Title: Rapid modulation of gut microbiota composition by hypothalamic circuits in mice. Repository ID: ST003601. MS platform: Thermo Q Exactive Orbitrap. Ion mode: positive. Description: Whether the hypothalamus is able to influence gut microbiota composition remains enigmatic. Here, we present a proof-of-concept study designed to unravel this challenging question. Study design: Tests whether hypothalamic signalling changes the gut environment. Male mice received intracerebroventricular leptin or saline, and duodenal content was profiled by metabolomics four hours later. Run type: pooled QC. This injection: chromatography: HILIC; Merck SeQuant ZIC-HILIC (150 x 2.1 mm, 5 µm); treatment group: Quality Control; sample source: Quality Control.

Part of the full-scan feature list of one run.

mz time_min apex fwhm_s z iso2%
170.0923 15.99 3.2e5 23 1 -
165.0874 15.99 1.9e5 10 - -
114.0629 15.99 1.1e5 58 - -
158.9640 15.99 5.6e4 52 - -
175.9542 15.99 5.0e4 45 - -
418.2654 15.99 4.5e4 23 - -
231.1702 15.99 4.0e4 81 - -
172.9563 15.99 3.4e4 45 - -
184.1080 15.99 3.4e4 158 - -
201.9908 15.99 2.8e4 61 - -
202.1801 15.99 2.1e4 68 - -
141.1134 16.05 7.6e5 52 - -
74.0601 16.05 5.7e5 32 - -
259.0856 16.05 3.5e5 13 - -
400.3205 16.05 3.0e4 90 - -
228.0073 16.05 2.7e4 81 - -
233.0626 16.10 8.0e4 13 - -
250.0526 16.10 4.3e4 19 - -
146.0600 16.10 2.8e4 26 - -
168.1131 16.10 2.4e4 61 - -
277.9830 16.10 2.3e4 16 - -
178.0586 16.15 9.3e5 16 - -
110.0713 16.15 6.3e5 13 - -
164.0908 16.15 4.7e5 13 - -
209.0518 16.15 3.2e5 26 - -
200.0405 16.15 2.0e5 22 - -
83.0805 16.15 1.9e5 71 - -
157.0738 16.15 1.7e5 13 - -
351.1500 16.15 1.4e5 10 - -
167.0924 16.15 1.3e5 13 - -
265.0124 16.15 1.1e5 19 - -
306.1592 16.15 8.3e4 13 - -
256.0011 16.15 6.6e4 19 - -
186.0666 16.15 6.6e4 16 - -
194.0326 16.15 6.1e4 10 - -
123.0994 16.15 4.6e4 39 - -
317.2179 16.15 4.4e4 19 - -
312.1772 16.15 4.2e4 45 - -
118.0662 16.21 4.8e5 29 - -
405.0691 16.21 2.9e4 13 - -
148.9934 16.32 1.5e5 16 - -
286.9945 16.32 3.3e4 22 - -
115.0695 16.37 8.7e5 19 - -
124.0869 16.37 8.3e4 29 - -
144.1383 16.37 2.6e4 58 - -
66.0340 16.42 2.4e5 58 - -
161.1283 16.42 7.6e4 16 - -
253.1293 16.42 5.8e4 16 - -
278.1529 16.42 3.2e4 19 - -
212.1028 16.42 3.1e4 103 - -
212.1392 16.42 2.7e4 116 - -
115.1229 16.42 2.5e4 81 - -
150.0583 16.48 1.0e6 19 - -
139.1190 16.48 8.8e5 142 - -
141.1134 16.48 6.7e5 29 - -
74.0601 16.48 5.6e5 26 - -
156.0721 16.48 5.3e5 16 - -
123.0552 16.48 5.1e5 42 - -
72.0809 16.48 3.7e5 154 - -
175.1439 16.48 3.0e5 13 - -
489.1143 16.48 2.8e5 16 - -
83.0645 16.48 9.5e4 32 - -
158.0924 16.48 9.2e4 22 - -
347.2283 16.48 9.1e4 13 - -
129.1046 16.48 7.8e4 19 - -
270.1042 16.48 6.9e4 19 - -
185.1160 16.48 6.0e4 13 - -
121.0688 16.48 5.4e4 16 - -
223.0827 16.48 5.3e4 26 - -
192.0767 16.48 4.6e4 90 - -
121.0841 16.48 4.2e4 19 - -
213.0746 16.48 4.1e4 13 - -
95.0633 16.48 3.4e4 55 - -
330.2785 16.48 3.3e4 103 - -
172.0967 16.48 3.0e4 216 - -
183.1127 16.48 2.6e4 80 - -
112.0393 16.48 2.4e4 58 - -
134.1175 16.48 2.4e4 22 - -
79.9897 16.53 8.6e5 26 - -
207.1091 16.53 7.7e5 16 - -
197.1008 16.53 6.1e5 16 1 -
84.0574 16.53 5.3e5 189 - -
359.2383 16.53 5.1e5 13 - -
184.1301 16.53 4.5e5 13 - -
369.2468 16.53 3.9e5 13 - -
146.1651 16.53 3.0e5 16 - -
274.1870 16.53 2.3e5 23 1 -
349.2302 16.53 1.8e5 13 - -
381.2206 16.53 1.7e5 13 - -
106.0457 16.53 1.3e5 771 - -
187.1313 16.53 1.1e5 13 - -
130.0975 16.53 9.5e4 13 - -
229.0910 16.53 8.5e4 16 - -
275.0434 16.53 6.3e4 13 - -
260.0963 16.53 6.1e4 16 - -
152.0220 16.53 5.8e4 16 - -
285.0517 16.53 5.8e4 13 - -
210.1123 16.53 5.1e4 65 - -
75.0753 16.53 4.6e4 19 - -
121.0811 16.53 4.5e4 19 - -
